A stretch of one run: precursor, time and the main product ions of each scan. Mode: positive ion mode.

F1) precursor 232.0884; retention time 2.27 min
232.0891,100 217.0651,21 189.0700,17 204.0583,2 202.0761,1

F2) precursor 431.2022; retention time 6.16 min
247.0917,100 431.2017,46 229.0811,26

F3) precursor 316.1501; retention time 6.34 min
316.1496,100 62.9822,50 298.1385,15 144.0032,8 172.0350,3 63.9579,2 220.1568,1 51.0659,1

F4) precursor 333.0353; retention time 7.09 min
319.0193,100 62.9822,44 333.0350,28 318.9843,7 214.9385,5 58.9960,4 98.9891,4

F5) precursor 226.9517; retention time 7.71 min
90.9767,100 199.0753,63 184.0518,13 212.0475,13 171.0441,6 158.9639,6 171.0804,6 199.0389,5 212.0822,4 156.0568,4 115.0541,3 197.0599,3 153.0691,3 128.0620,3 181.0646,3 141.0694,3 143.0490,2

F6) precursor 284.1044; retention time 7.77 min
284.1036,100 241.0860,53 213.0904,34 269.0827,29 256.0722,7 255.1004,7 168.0542,4 98.0174,4 51.9157,3

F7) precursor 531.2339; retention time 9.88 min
471.2123,100 531.2315,43 62.9822,29 228.0366,18 260.0279,9 104.9927,9

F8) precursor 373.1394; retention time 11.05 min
209.0548,100 373.1381,45 187.0729,38 358.1144,16 336.8012,6 194.0312,5 59.9816,5 98.1122,5 61.0893,4

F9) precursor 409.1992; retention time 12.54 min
409.1991,100 199.0728,24 214.0967,15 64.9779,7 183.0797,6 272.8954,5 315.6892,5 96.8793,5 141.0988,4 269.9582,4

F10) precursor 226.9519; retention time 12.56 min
90.9767,100 199.0711,9 158.9642,6

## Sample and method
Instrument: Q Exactive
Sample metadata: method: ddMS2 collision energy 75 eV with in-source fragmentation; run type: standard; material: NIH natural products library pooled plates 8, 10, 18, 20, 28
Study: IIN - Benchmarking dataset - NIH Natural Products - Dilutions and in-source fragmentation experiments
